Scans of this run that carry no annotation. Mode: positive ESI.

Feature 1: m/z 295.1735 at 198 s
|idx|mass|Intensity|
|:---|:---|:---|
|1|221.095|18|
|2|209.092|37|
|3|193.095|46|
|4|175.082|31|
|5|161.065|30|
|6|151.079|20|
|7|147.083|67|
|8|145.067|17|
|9|137.061|19|
|10|135.081|28|
|11|133.065|100|
|12|133.029|16|
|13|123.043|19|
|14|121.063|39|
|15|119.047|51|
|16|109.060|25|
|17|107.045|23|
|18|105.029|20|
|19|95.043|17|
|20|93.027|17|
|21|91.011|20|
|22|84.983|17|

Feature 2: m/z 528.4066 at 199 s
|idx|mass|Intensity|
|:---|:---|:---|
|1|399.263|54|
|2|355.227|32|
|3|327.231|24|
|4|261.187|30|
|5|203.140|41|
|6|195.070|24|
|7|160.011|76|
|8|159.086|46|
|9|155.075|28|
|10|149.099|30|
|11|145.089|100|
|12|143.072|43|
|13|137.062|27|
|14|135.045|28|
|15|133.065|26|
|16|123.042|63|
|17|117.052|34|
|18|115.038|25|
|19|113.998|31|
|20|109.060|38|
|21|106.025|48|
|22|87.036|37|

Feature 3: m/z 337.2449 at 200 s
|idx|mass|Intensity|
|:---|:---|:---|
|1|175.103|12|
|2|119.032|8|
|3|104.038|5|
|4|103.034|100|
|5|101.055|8|
|6|89.016|3|
|7|87.000|15|

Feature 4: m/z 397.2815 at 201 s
|idx|mass|Intensity|
|:---|:---|:---|
|1|395.342|2|
|2|394.332|3|
|3|309.262|4|
|4|297.283|3|
|5|296.278|24|
|6|175.104|9|
|7|173.042|3|
|8|149.063|2|
|9|145.088|3|
|10|145.067|3|
|11|133.065|2|
|12|123.078|3|
|13|121.062|3|
|14|119.032|6|
|15|109.062|3|
|16|104.993|2|
|17|104.037|5|
|18|103.034|100|
|19|101.055|11|
|20|89.015|3|
|21|86.999|16|
|22|83.041|2|

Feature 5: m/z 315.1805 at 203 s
|idx|mass|Intensity|
|:---|:---|:---|
|1|315.179|9|
|2|269.172|4|
|3|227.120|8|
|4|214.107|3|
|5|213.103|17|
|6|209.108|6|
|7|199.086|15|
|8|188.088|12|
|9|187.084|100|
|10|173.067|4|
|11|172.055|3|
|12|171.087|3|
|13|171.051|15|
|14|159.086|2|
|15|157.033|8|
|16|147.047|9|
|17|145.031|9|
|18|143.052|2|
|19|133.065|4|
|20|131.049|7|
|21|129.033|3|
|22|117.031|3|

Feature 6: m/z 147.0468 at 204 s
|idx|mass|Intensity|
|:---|:---|:---|
|1|147.046|7|
|2|123.928|4|
|3|121.930|6|
|4|120.051|9|
|5|119.047|57|
|6|118.033|9|
|7|117.031|38|
|8|116.024|6|
|9|115.015|27|
|10|105.027|5|
|11|105.003|15|
|12|104.021|29|
|13|103.013|34|
|14|96.010|3|
|15|95.007|18|
|16|93.026|8|
|17|92.015|6|
|18|91.011|100|
|19|79.007|8|
|20|77.999|9|
|21|76.993|11|
|22|64.986|7|

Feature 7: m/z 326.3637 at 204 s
|idx|mass|Intensity|
|:---|:---|:---|
|1|326.364|100|
|2|324.181|44|
|3|280.152|9|
|4|234.122|4|
|5|233.119|20|
|6|219.097|6|
|7|218.094|32|
|8|202.097|3|
|9|190.059|4|
|10|188.079|5|
|11|186.193|20|
|12|174.063|10|
|13|146.062|4|
|14|137.062|3|
|15|133.065|3|
|16|109.061|6|
|17|107.044|4|
|18|105.030|4|
|19|104.993|9|
|20|98.942|6|
|21|92.014|3|
|22|91.011|30|

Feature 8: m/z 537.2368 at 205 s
|idx|mass|Intensity|
|:---|:---|:---|
|1|535.366|6|
|2|535.319|3|
|3|534.365|11|
|4|404.139|5|
|5|403.137|17|
|6|377.158|5|
|7|360.147|3|
|8|359.146|12|
|9|284.038|4|
|10|283.033|20|
|11|258.057|2|
|12|257.053|15|
|13|227.080|3|
|14|201.065|5|
|15|169.056|2|
|16|157.069|4|
|17|148.050|13|
|18|147.047|100|
|19|141.020|3|
|20|123.043|7|
|21|121.063|3|
|22|119.049|4|

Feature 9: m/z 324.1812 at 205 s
|idx|mass|Intensity|
|:---|:---|:---|
|1|324.182|98|
|2|322.165|23|
|3|280.152|25|
|4|234.120|10|
|5|233.118|46|
|6|232.109|8|
|7|219.098|12|
|8|218.094|84|
|9|202.096|10|
|10|190.059|18|
|11|189.086|8|
|12|188.079|13|
|13|186.195|9|
|14|175.067|7|
|15|174.061|27|
|16|159.049|9|
|17|146.063|7|
|18|146.027|7|
|19|133.066|11|
|20|131.049|30|
|21|98.942|13|
|22|91.010|100|

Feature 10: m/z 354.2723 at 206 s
|idx|mass|Intensity|
|:---|:---|:---|
|1|352.285|15|
|2|321.099|10|
|3|306.177|15|
|4|291.155|11|
|5|279.213|14|
|6|149.098|16|
|7|137.060|26|
|8|135.081|15|
|9|125.058|11|
|10|123.080|25|
|11|123.043|19|
|12|121.064|41|
|13|117.031|14|
|14|111.042|11|
|15|109.060|35|
|16|107.045|18|
|17|104.993|17|
|18|103.034|100|
|19|101.054|11|
|20|95.044|14|
|21|89.016|12|
|22|87.000|24|

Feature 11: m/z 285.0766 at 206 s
|idx|mass|Intensity|
|:---|:---|:---|
|1|285.077|81|
|2|283.062|3|
|3|270.051|4|
|4|269.045|6|
|5|259.042|6|
|6|258.046|19|
|7|257.043|100|
|8|256.035|34|
|9|255.028|7|
|10|243.015|2|
|11|242.051|3|
|12|242.016|11|
|13|241.046|11|
|14|241.009|38|
|15|239.030|4|
|16|230.011|6|
|17|229.009|44|
|18|228.000|11|
|19|214.018|2|
|20|213.013|8|
|21|201.011|3|
|22|136.970|2|

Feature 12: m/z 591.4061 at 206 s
|idx|mass|Intensity|
|:---|:---|:---|
|1|591.407|67|
|2|589.391|100|
|3|588.360|8|
|4|403.138|17|
|5|377.156|6|
|6|359.144|10|
|7|327.198|10|
|8|322.168|4|
|9|320.218|8|
|10|319.211|37|
|11|285.078|4|
|12|283.033|9|
|13|257.054|5|
|14|255.092|3|
|15|201.065|4|
|16|181.095|3|
|17|173.041|5|
|18|147.047|43|
|19|137.062|4|
|20|123.041|4|
|21|115.037|5|
|22|113.019|3|

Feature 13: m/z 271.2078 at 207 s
|idx|mass|Intensity|
|:---|:---|:---|
|1|269.113|4|
|2|269.001|100|
|3|255.051|2|
|4|237.024|3|
|5|236.017|4|
|6|149.099|4|
|7|136.042|2|
|8|135.083|3|
|9|123.079|2|
|10|122.023|3|
|11|121.064|3|
|12|109.061|5|
|13|108.970|11|
|14|107.045|3|
|15|105.029|2|
|16|95.043|6|
|17|93.027|3|
|18|85.020|2|
|19|81.024|4|
|20|79.007|2|

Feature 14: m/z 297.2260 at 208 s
|idx|mass|Intensity|
|:---|:---|:---|
|1|295.192|36|
|2|295.129|63|
|3|267.131|36|
|4|161.101|39|
|5|149.098|70|
|6|147.083|24|
|7|137.098|32|
|8|137.060|26|
|9|135.081|50|
|10|133.065|61|
|11|123.079|50|
|12|121.063|71|
|13|119.046|30|
|14|111.040|27|
|15|109.062|100|
|16|107.044|63|
|17|105.029|27|
|18|97.023|24|
|19|95.043|43|
|20|93.026|42|
|21|81.025|42|
|22|69.021|26|

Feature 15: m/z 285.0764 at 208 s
|idx|mass|Intensity|
|:---|:---|:---|
|1|285.076|35|
|2|283.062|23|
|3|269.045|6|
|4|258.045|11|
|5|257.042|56|
|6|256.152|7|
|7|256.035|27|
|8|255.027|8|
|9|254.019|7|
|10|243.043|7|
|11|242.049|22|
|12|241.046|100|
|13|241.009|13|
|14|229.008|26|
|15|214.016|8|
|16|213.012|55|
|17|212.005|7|
|18|189.100|13|
|19|147.047|88|
|20|136.040|8|
|21|129.033|9|
|22|91.010|9|

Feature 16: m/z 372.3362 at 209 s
|idx|mass|Intensity|
|:---|:---|:---|
|1|313.285|2|
|2|312.283|22|
|3|311.279|100|

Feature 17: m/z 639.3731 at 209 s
|idx|mass|Intensity|
|:---|:---|:---|
|1|639.372|100|
|2|637.384|1|
|3|582.366|1|
|4|581.366|3|
|5|375.204|1|
|6|333.181|1|
|7|332.177|6|
|8|331.174|32|
|9|286.080|1|
|10|285.077|7|
|11|171.073|1|
|12|153.059|1|

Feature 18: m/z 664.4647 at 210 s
|idx|mass|Intensity|
|:---|:---|:---|
|1|664.457|17|
|2|662.418|21|
|3|661.417|33|
|4|661.241|13|
|5|375.204|100|
|6|365.127|26|
|7|361.219|19|
|8|321.226|12|
|9|319.211|21|
|10|313.220|14|
|11|297.226|12|
|12|279.213|15|
|13|277.197|34|
|14|234.172|12|
|15|233.167|34|
|16|177.086|21|
|17|165.062|16|
|18|147.048|34|
|19|135.045|11|
|20|133.050|44|
|21|113.020|16|
|22|89.016|17|

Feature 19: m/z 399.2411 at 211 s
|idx|mass|Intensity|
|:---|:---|:---|
|1|397.355|6|
|2|396.351|5|
|3|311.280|6|
|4|299.146|18|
|5|271.133|6|
|6|243.078|6|
|7|200.050|6|
|8|199.047|100|
|9|165.060|12|
|10|142.976|42|
|11|135.046|5|
|12|133.065|4|
|13|124.962|25|
|14|123.081|7|
|15|121.027|26|
|16|119.047|8|
|17|117.031|7|
|18|101.055|22|
|19|98.942|43|
|20|95.043|5|
|21|89.016|5|
|22|83.040|9|

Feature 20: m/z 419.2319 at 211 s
|idx|mass|Intensity|
|:---|:---|:---|
|1|419.232|65|
|2|417.287|4|
|3|417.257|4|
|4|416.299|3|
|5|361.219|2|
|6|322.132|8|
|7|321.130|100|
|8|305.137|5|
|9|222.037|2|
|10|221.031|45|
|11|203.019|14|
|12|201.102|2|
|13|187.084|5|
|14|164.963|4|
|15|146.948|62|
|16|141.054|3|

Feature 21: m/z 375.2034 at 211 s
|idx|mass|Intensity|
|:---|:---|:---|
|1|375.204|59|
|2|373.354|12|
|3|313.284|12|
|4|312.283|82|
|5|311.279|100|
|6|209.058|11|
|7|208.053|70|
|8|175.118|9|
|9|151.113|9|
|10|147.082|13|
|11|145.065|17|
|12|137.061|10|
|13|133.065|9|
|14|123.080|14|
|15|123.043|14|
|16|121.063|17|
|17|119.046|15|
|18|117.031|21|
|19|109.061|16|
|20|107.046|11|
|21|95.044|12|
|22|71.996|40|

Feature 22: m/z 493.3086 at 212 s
|idx|mass|Intensity|
|:---|:---|:---|
|1|493.309|100|
|2|491.374|3|
|3|491.327|16|
|4|491.293|11|
|5|490.323|3|
|6|473.313|3|
|7|360.171|3|
|8|181.096|3|
|9|179.079|3|
|10|173.039|4|
|11|147.082|3|
|12|139.041|3|
|13|137.060|5|
|14|135.083|4|
|15|123.079|3|
|16|123.043|8|
|17|121.063|3|
|18|119.047|3|
|19|117.032|4|
|20|109.061|6|
|21|109.024|3|
|22|95.043|4|

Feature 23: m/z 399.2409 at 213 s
|idx|mass|Intensity|
|:---|:---|:---|
|1|397.248|55|
|2|396.349|43|
|3|299.145|21|
|4|199.048|74|
|5|193.060|42|
|6|149.099|26|
|7|147.083|33|
|8|142.976|71|
|9|137.097|26|
|10|135.081|26|
|11|124.962|33|
|12|123.079|25|
|13|123.042|23|
|14|121.063|35|
|15|119.046|27|
|16|109.061|67|
|17|105.028|21|
|18|101.054|39|
|19|98.942|100|
|20|95.043|27|
|21|93.026|20|
|22|83.040|28|

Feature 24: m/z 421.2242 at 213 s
|idx|mass|Intensity|
|:---|:---|:---|
|1|421.228|51|
|2|419.301|34|
|3|419.265|32|
|4|419.233|65|
|5|418.340|16|
|6|418.291|18|
|7|321.129|47|
|8|269.055|17|
|9|221.030|22|
|10|188.089|14|
|11|187.084|100|
|12|149.100|13|
|13|147.081|13|
|14|147.049|11|
|15|146.948|22|
|16|135.081|12|
|17|123.043|18|
|18|121.063|21|
|19|109.061|15|
|20|107.044|13|
|21|95.043|18|
|22|81.023|11|

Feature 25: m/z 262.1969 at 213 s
|idx|mass|Intensity|
|:---|:---|:---|
|1|262.200|7|
|2|260.091|2|
|3|231.092|2|
|4|123.026|7|
|5|122.022|100|
|6|105.996|10|
|7|105.028|2|
|8|104.993|100|
|9|104.008|4|
|10|95.006|9|
|11|79.008|39|
|12|76.992|5|

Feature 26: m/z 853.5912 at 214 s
|idx|mass|Intensity|
|:---|:---|:---|
|1|853.591|100|
|2|851.577|41|
|3|851.479|2|
|4|851.422|2|
|5|850.487|2|
|6|491.292|3|
|7|490.325|2|
|8|490.204|2|
|9|489.207|2|
|10|487.298|2|
|11|459.306|2|
|12|439.266|3|
|13|438.320|2|
|14|437.321|4|
|15|403.275|2|
|16|403.134|2|
|17|389.256|3|
|18|173.045|2|
|19|160.009|2|
|20|133.050|4|
|21|123.043|3|
|22|113.021|2|

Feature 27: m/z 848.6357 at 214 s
|idx|mass|Intensity|
|:---|:---|:---|
|1|845.496|26|
|2|845.445|30|
|3|533.174|23|
|4|491.294|39|
|5|489.312|46|
|6|489.204|51|
|7|485.166|40|
|8|453.312|24|
|9|449.316|31|
|10|439.256|50|
|11|438.322|34|
|12|437.315|87|
|13|435.298|26|
|14|433.293|29|
|15|383.191|35|
|16|175.103|56|
|17|147.048|31|
|18|133.050|32|
|19|118.057|24|
|20|117.051|100|
|21|115.038|29|
|22|89.016|26|

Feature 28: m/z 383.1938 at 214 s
|idx|mass|Intensity|
|:---|:---|:---|
|1|383.194|100|
|2|380.317|5|
|3|328.130|4|
|4|327.128|27|
|5|281.119|11|
|6|267.102|12|
|7|207.038|3|
|8|177.099|3|
|9|175.117|4|
|10|159.086|4|
|11|149.099|7|
|12|137.098|3|
|13|137.060|5|
|14|135.081|6|
|15|133.066|4|
|16|127.074|4|
|17|123.080|4|
|18|123.043|6|
|19|121.063|7|
|20|109.061|13|
|21|107.045|4|
|22|95.042|3|

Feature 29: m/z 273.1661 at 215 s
|idx|mass|Intensity|
|:---|:---|:---|
|1|273.165|17|
|2|256.158|16|
|3|255.154|100|
|4|241.133|7|
|5|240.129|35|
|6|227.156|15|
|7|227.116|4|
|8|226.112|20|
|9|225.104|31|
|10|212.132|20|
|11|211.088|8|
|12|198.114|4|
|13|197.107|7|
|14|185.068|10|
|15|157.068|15|
|16|136.040|11|
|17|129.035|4|
|18|122.022|20|
|19|119.010|6|
|20|104.993|11|
|21|93.026|9|
|22|91.009|5|

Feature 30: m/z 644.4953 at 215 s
|idx|mass|Intensity|
|:---|:---|:---|
|1|644.491|12|
|2|642.396|4|
|3|641.404|8|
|4|627.468|6|
|5|460.278|9|
|6|459.275|29|
|7|415.243|5|
|8|381.128|6|
|9|265.144|4|
|10|262.197|4|
|11|221.114|9|
|12|178.087|4|
|13|177.083|48|
|14|175.068|5|
|15|173.041|4|
|16|147.085|4|
|17|134.055|8|
|18|133.050|100|
|19|131.034|6|
|20|115.036|7|
|21|107.029|4|
|22|89.016|51|

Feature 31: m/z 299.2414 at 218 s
|idx|mass|Intensity|
|:---|:---|:---|
|1|173.103|26|
|2|159.086|26|
|3|149.098|13|
|4|147.084|22|
|5|143.051|12|
|6|137.098|13|
|7|135.081|15|
|8|133.065|100|
|9|131.050|31|
|10|123.079|19|
|11|121.063|24|
|12|117.032|15|
|13|109.061|54|
|14|107.044|21|
|15|105.029|18|
|16|99.038|23|
|17|97.058|14|
|18|95.043|62|
|19|93.026|14|
|20|83.040|24|
|21|81.023|26|
|22|69.021|14|

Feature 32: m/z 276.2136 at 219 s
|idx|mass|Intensity|
|:---|:---|:---|
|1|276.214|11|
|2|148.989|3|
|3|136.040|15|
|4|123.025|5|
|5|122.022|100|
|6|119.011|10|
|7|105.996|6|
|8|104.993|80|
|9|95.007|4|
|10|93.027|15|
|11|91.011|3|
|12|79.008|21|
|13|76.992|4|

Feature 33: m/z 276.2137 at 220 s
|idx|mass|Intensity|
|:---|:---|:---|
|1|276.214|18|
|2|274.144|2|
|3|191.059|2|
|4|179.056|2|
|5|148.991|6|
|6|136.040|5|
|7|123.026|7|
|8|122.022|100|
|9|117.030|2|
|10|105.997|4|
|11|105.028|7|
|12|104.993|82|
|13|104.009|2|
|14|95.006|6|
|15|93.027|5|
|16|80.011|2|
|17|79.008|26|
|18|76.991|5|

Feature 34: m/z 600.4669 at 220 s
|idx|mass|Intensity|
|:---|:---|:---|
|1|429.184|13|
|2|416.251|8|
|3|415.246|29|
|4|399.184|7|
|5|371.218|9|
|6|300.246|12|
|7|299.242|66|
|8|283.245|9|
|9|283.097|15|
|10|281.228|15|
|11|265.232|9|
|12|263.219|11|
|13|263.145|10|
|14|253.231|7|
|15|247.219|7|
|16|245.204|10|
|17|207.076|8|
|18|177.084|45|
|19|141.093|8|
|20|133.050|100|
|21|109.060|6|
|22|89.015|68|

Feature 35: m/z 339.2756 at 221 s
|idx|mass|Intensity|
|:---|:---|:---|
|1|337.343|24|
|2|337.214|16|
|3|321.263|17|
|4|163.119|21|
|5|151.115|22|
|6|151.079|20|
|7|149.099|37|
|8|139.077|23|
|9|137.096|18|
|10|137.062|46|
|11|135.082|35|
|12|123.079|65|
|13|123.042|25|
|14|121.063|41|
|15|111.079|16|
|16|111.042|20|
|17|109.061|100|
|18|107.044|27|
|19|105.030|17|
|20|95.044|32|
|21|83.040|22|
|22|81.024|22|

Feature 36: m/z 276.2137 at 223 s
|idx|mass|Intensity|
|:---|:---|:---|
|1|276.215|9|
|2|274.149|9|
|3|233.113|12|
|4|218.083|13|
|5|207.095|9|
|6|196.145|40|
|7|191.059|14|
|8|177.950|9|
|9|148.991|14|
|10|136.040|14|
|11|129.033|11|
|12|123.026|9|
|13|122.023|87|
|14|121.062|9|
|15|117.033|11|
|16|105.029|14|
|17|104.993|100|
|18|95.043|9|
|19|95.005|8|
|20|93.026|11|
|21|91.011|13|
|22|79.008|29|

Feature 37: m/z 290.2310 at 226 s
|idx|mass|Intensity|
|:---|:---|:---|
|1|290.230|19|
|2|247.090|3|
|3|233.108|3|
|4|147.083|3|
|5|137.046|3|
|6|136.040|18|
|7|123.025|7|
|8|122.022|100|
|9|121.060|3|
|10|119.046|10|
|11|119.012|7|
|12|109.061|3|
|13|105.998|7|
|14|104.993|67|
|15|98.020|3|
|16|95.042|3|
|17|95.006|4|
|18|93.027|12|
|19|91.013|4|
|20|80.013|3|
|21|79.008|23|
|22|76.991|4|

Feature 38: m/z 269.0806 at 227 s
|idx|mass|Intensity|
|:---|:---|:---|
|1|269.081|86|
|2|254.055|5|
|3|253.048|7|
|4|243.045|4|
|5|242.050|16|
|6|241.047|100|
|7|240.039|17|
|8|239.031|6|
|9|227.025|2|
|10|226.020|10|
|11|225.014|14|
|12|214.016|7|
|13|213.012|46|
|14|212.004|6|
|15|197.016|4|
|16|184.006|4|
|17|136.971|2|

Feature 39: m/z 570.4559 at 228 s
|idx|mass|Intensity|
|:---|:---|:---|
|1|570.459|4|
|2|372.221|9|
|3|371.216|42|
|4|327.189|7|
|5|304.247|14|
|6|290.228|4|
|7|283.157|4|
|8|282.263|4|
|9|270.085|6|
|10|269.081|31|
|11|265.145|3|
|12|239.127|3|
|13|221.115|7|
|14|178.086|4|
|15|177.083|39|
|16|134.054|8|
|17|133.051|100|
|18|122.023|2|
|19|107.029|3|
|20|90.020|3|
|21|89.016|60|
|22|86.999|2|

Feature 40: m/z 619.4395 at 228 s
|idx|mass|Intensity|
|:---|:---|:---|
|1|619.439|100|
|2|617.431|4|
|3|617.366|4|
|4|617.331|4|
|5|558.014|8|
|6|541.005|2|
|7|540.002|22|
|8|482.203|2|
|9|481.199|11|
|10|477.983|8|
|11|475.988|5|
|12|457.975|1|
|13|455.980|4|
|14|415.964|4|
|15|413.969|2|
|16|393.962|5|
|17|353.161|2|
|18|352.243|1|
|19|351.946|2|
|20|351.239|5|
|21|349.259|4|
|22|331.938|2|

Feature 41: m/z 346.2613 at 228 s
|idx|mass|Intensity|
|:---|:---|:---|
|1|344.223|31|
|2|297.240|31|
|3|279.191|17|
|4|253.083|20|
|5|229.079|18|
|6|220.105|17|
|7|215.154|16|
|8|187.120|19|
|9|161.101|20|
|10|159.082|31|
|11|151.065|49|
|12|145.067|41|
|13|143.049|23|
|14|133.057|21|
|15|121.063|29|
|16|119.048|37|
|17|117.031|100|
|18|115.013|24|
|19|107.044|15|
|20|105.030|20|
|21|90.049|30|
|22|89.014|23|

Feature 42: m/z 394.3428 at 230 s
|idx|mass|Intensity|
|:---|:---|:---|
|1|394.339|3|
|2|196.100|8|
|3|195.096|72|
|4|177.084|14|
|5|152.068|4|
|6|151.064|44|
|7|134.054|5|
|8|133.050|73|
|9|107.030|11|
|10|90.020|4|
|11|89.016|100|
|12|85.057|4|

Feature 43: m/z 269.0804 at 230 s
|idx|mass|Intensity|
|:---|:---|:---|
|1|269.080|77|
|2|254.059|6|
|3|253.047|6|
|4|243.043|4|
|5|242.051|15|
|6|241.046|100|
|7|240.039|19|
|8|239.032|5|
|9|238.020|3|
|10|227.023|2|
|11|226.021|15|
|12|225.014|18|
|13|215.012|2|
|14|214.015|6|
|15|213.012|55|
|16|212.004|7|
|17|197.015|5|
|18|184.007|4|
|19|171.087|3|
|20|145.067|2|
|21|136.971|3|
|22|134.992|2|

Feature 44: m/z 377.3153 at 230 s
|idx|mass|Intensity|
|:---|:---|:---|
|1|375.276|8|
|2|272.124|6|
|3|256.215|6|
|4|255.211|35|
|5|253.083|14|
|6|198.157|9|
|7|195.097|69|
|8|177.083|21|
|9|151.065|16|
|10|149.100|10|
|11|135.082|7|
|12|133.050|81|
|13|123.045|10|
|14|121.063|10|
|15|117.033|10|
|16|109.061|19|
|17|107.031|11|
|18|100.070|16|
|19|95.043|13|
|20|89.015|100|
|21|85.057|11|
|22|71.038|8|

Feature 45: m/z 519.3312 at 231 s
|idx|mass|Intensity|
|:---|:---|:---|
|1|517.378|31|
|2|516.358|14|
|3|487.300|15|
|4|461.318|13|
|5|459.311|10|
|6|427.282|7|
|7|401.291|5|
|8|399.287|7|
|9|395.250|6|
|10|210.097|7|
|11|209.093|41|
|12|201.140|5|
|13|181.094|22|
|14|178.068|8|
|15|177.062|47|
|16|150.066|13|
|17|149.063|100|
|18|123.044|5|
|19|121.063|45|
|20|121.028|6|
|21|107.044|5|
|22|101.017|8|

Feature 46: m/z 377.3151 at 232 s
|idx|mass|Intensity|
|:---|:---|:---|
|1|375.265|17|
|2|375.198|20|
|3|272.122|18|
|4|173.104|33|
|5|169.959|57|
|6|168.965|45|
|7|167.963|100|
|8|137.060|16|
|9|133.067|20|
|10|131.048|16|
|11|123.079|52|
|12|123.042|26|
|13|121.064|21|
|14|119.047|15|
|15|109.060|47|
|16|107.047|26|
|17|100.070|37|
|18|97.060|19|
|19|95.042|26|
|20|93.026|31|
|21|89.014|26|
|22|81.025|20|

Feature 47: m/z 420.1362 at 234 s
|idx|mass|Intensity|
|:---|:---|:---|
|1|418.335|6|
|2|418.282|3|
|3|417.292|6|
|4|340.152|3|
|5|300.126|13|
|6|293.204|3|
|7|285.043|4|
|8|284.037|11|
|9|222.069|4|
|10|182.038|6|
|11|171.106|3|
|12|167.964|5|
|13|123.042|5|
|14|120.051|13|
|15|119.047|100|
|16|117.030|4|
|17|109.061|3|
|18|107.045|7|
|19|95.042|4|
|20|92.014|3|
|21|91.010|21|
|22|87.977|26|

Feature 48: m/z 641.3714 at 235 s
|idx|mass|Intensity|
|:---|:---|:---|
|1|639.391|6|
|2|639.296|4|
|3|638.433|7|
|4|622.315|6|
|5|621.311|12|
|6|582.246|9|
|7|570.368|32|
|8|569.364|100|
|9|511.324|7|
|10|498.344|5|
|11|497.341|12|
|12|473.177|31|
|13|383.313|6|
|14|365.180|13|
|15|323.132|8|
|16|309.114|12|
|17|282.268|4|
|18|223.072|6|
|19|210.061|12|
|20|115.046|5|
|21|113.020|9|
|22|109.995|5|

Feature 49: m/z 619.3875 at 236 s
|idx|mass|Intensity|
|:---|:---|:---|
|1|617.431|11|
|2|616.410|10|
|3|558.014|31|
|4|541.003|11|
|5|540.004|100|
|6|477.986|41|
|7|475.989|15|
|8|457.978|8|
|9|455.980|19|
|10|415.963|12|
|11|413.970|14|
|12|395.958|4|
|13|393.959|16|
|14|351.947|7|
|15|339.258|4|
|16|337.245|5|
|17|331.940|9|
|18|309.158|6|
|19|291.922|5|
|20|217.098|5|
|21|115.036|4|
|22|113.020|23|

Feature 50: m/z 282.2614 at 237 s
|idx|mass|Intensity|
|:---|:---|:---|
|1|282.262|100|
|2|280.153|2|
|3|257.044|4|
|4|256.036|2|
|5|240.247|3|
|6|226.195|4|
|7|212.176|4|
|8|198.159|4|
|9|184.142|5|
|10|170.124|9|
|11|156.106|15|
|12|142.089|19|
|13|134.061|3|
|14|128.070|20|
|15|115.057|2|
|16|114.052|24|
|17|100.034|11|
|18|97.059|2|
|19|95.043|2|
|20|83.041|2|
|21|72.999|2|
|22|71.996|57|

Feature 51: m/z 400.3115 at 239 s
|idx|mass|Intensity|
|:---|:---|:---|
|1|398.349|32|
|2|398.281|52|
|3|398.243|32|
|4|397.279|31|
|5|370.125|55|
|6|295.248|75|
|7|257.170|53|
|8|257.136|62|
|9|237.129|100|
|10|169.069|29|
|11|155.054|29|
|12|145.065|44|
|13|143.052|37|
|14|141.035|37|
|15|131.051|57|
|16|129.033|76|
|17|123.079|34|
|18|109.061|32|
|19|105.029|64|
|20|97.023|32|
|21|95.042|47|
|22|91.011|52|

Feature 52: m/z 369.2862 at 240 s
|idx|mass|Intensity|
|:---|:---|:---|
|1|369.286|100|
|2|367.272|1|
|3|352.345|2|
|4|303.005|5|
|5|300.048|2|
|6|299.046|8|
|7|285.995|3|
|8|284.992|17|
|9|283.013|3|
|10|281.034|2|
|11|268.959|6|
|12|266.979|2|
|13|250.161|1|
|14|200.212|2|
|15|169.005|1|
|16|167.025|3|
|17|160.012|1|
|18|151.042|3|
|19|149.012|1|
|20|119.048|4|
|21|91.013|3|
|22|72.999|3|

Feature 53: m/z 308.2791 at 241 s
|idx|mass|Intensity|
|:---|:---|:---|
|1|308.279|28|
|2|229.214|8|
|3|229.110|11|
|4|228.209|100|
|5|212.175|5|
|6|210.160|3|
|7|198.158|4|
|8|184.142|4|
|9|182.124|4|
|10|170.123|7|
|11|156.106|9|
|12|147.022|20|
|13|142.088|15|
|14|129.991|4|
|15|128.071|17|
|16|123.080|4|
|17|114.052|14|
|18|109.061|4|
|19|102.049|6|
|20|95.043|9|
|21|88.032|4|
|22|71.996|33|

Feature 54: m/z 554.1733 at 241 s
|idx|mass|Intensity|
|:---|:---|:---|
|1|552.389|19|
|2|552.363|21|
|3|551.627|18|
|4|551.386|46|
|5|551.356|46|
|6|491.365|25|
|7|431.336|12|
|8|356.058|26|
|9|355.056|41|
|10|300.045|17|
|11|299.046|44|
|12|284.991|17|
|13|284.277|11|
|14|283.265|20|
|15|282.262|55|
|16|271.265|20|
|17|270.260|100|
|18|253.083|11|
|19|225.020|29|
|20|224.040|17|
|21|223.041|35|
|22|123.042|16|

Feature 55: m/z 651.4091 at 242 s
|idx|mass|Intensity|
|:---|:---|:---|
|1|651.409|100|
|2|649.391|6|
|3|648.491|3|
|4|648.429|2|
|5|344.279|1|
|6|343.277|1|
|7|342.272|7|
|8|341.276|10|
|9|341.143|1|
|10|340.261|4|
|11|340.105|3|
|12|339.260|10|
|13|311.300|2|
|14|310.293|7|
|15|309.284|4|
|16|308.279|17|
|17|197.053|2|
|18|184.045|2|
|19|183.146|2|
|20|173.041|2|
|21|128.072|2|
|22|123.004|2|

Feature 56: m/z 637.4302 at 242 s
|idx|mass|Intensity|
|:---|:---|:---|
|1|637.428|100|
|2|635.421|11|
|3|635.362|4|
|4|634.450|3|
|5|581.242|3|
|6|577.401|5|
|7|411.262|5|
|8|333.282|6|
|9|332.280|68|
|10|331.266|9|
|11|330.263|55|
|12|329.274|12|
|13|329.143|4|
|14|328.264|3|
|15|327.258|13|
|16|325.243|2|
|17|311.301|6|
|18|310.294|13|
|19|308.279|3|
|20|209.051|3|
|21|121.026|4|
|22|115.035|2|

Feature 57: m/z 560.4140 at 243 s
|idx|mass|Intensity|
|:---|:---|:---|
|1|560.422|100|
|2|558.421|36|
|3|558.332|12|
|4|557.410|41|
|5|557.311|28|
|6|541.424|8|
|7|471.410|12|
|8|443.310|12|
|9|426.206|21|
|10|425.205|81|
|11|413.317|11|
|12|393.181|10|
|13|362.179|10|
|14|310.294|9|
|15|295.062|12|
|16|227.105|8|
|17|209.053|8|
|18|205.096|8|
|19|142.089|15|
|20|123.005|9|
|21|121.063|8|
|22|115.037|56|

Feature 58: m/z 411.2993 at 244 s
|idx|mass|Intensity|
|:---|:---|:---|
|1|411.300|100|
|2|409.288|1|
|3|408.356|1|
|4|246.083|1|
|5|245.074|2|
|6|231.099|1|
|7|228.209|1|
|8|173.043|1|
|9|167.963|1|
|10|123.043|1|
|11|103.034|1|
|12|100.070|1|

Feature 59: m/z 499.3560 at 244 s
|idx|mass|Intensity|
|:---|:---|:---|
|1|499.356|100|
|2|497.358|5|
|3|497.305|3|
|4|497.252|3|
|5|496.289|2|
|6|484.345|2|
|7|295.135|2|
|8|249.089|2|
|9|237.088|3|
|10|209.054|1|
|11|195.074|2|
|12|179.081|2|
|13|139.077|2|
|14|137.021|2|
|15|123.082|3|
|16|123.003|4|
|17|119.048|3|
|18|117.032|3|
|19|111.043|1|
|20|109.060|2|
|21|95.046|2|
|22|81.024|2|

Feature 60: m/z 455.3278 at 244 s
|idx|mass|Intensity|
|:---|:---|:---|
|1|455.328|100|
|2|453.420|2|
|3|453.312|3|
|4|452.417|3|
|5|341.118|3|
|6|337.161|4|
|7|336.158|7|
|8|251.102|2|
|9|244.085|2|
|10|151.114|2|
|11|137.099|3|
|12|137.060|5|
|13|125.058|2|
|14|123.079|5|
|15|123.042|3|
|16|123.005|4|
|17|121.063|3|
|18|117.031|2|
|19|111.042|2|
|20|109.062|6|
|21|107.046|3|
|22|100.070|3|

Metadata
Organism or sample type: Pseudo-nitzschia multistriata
Mass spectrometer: impact HD
Study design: and exo-metabolomes of different Pseudo-nitzschia multistriata diatom strains were profiled by LC-MS/MS. Cell pellets (endometabolome) and culture medium extracts (exometabolome) from many strains were analysed, together with medium blanks and QC runs.
Sample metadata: material: culture supernatant (exometabolome); extract: methanol; C18 solid phase extraction
Study: Pseudo-nitzschia multistriata
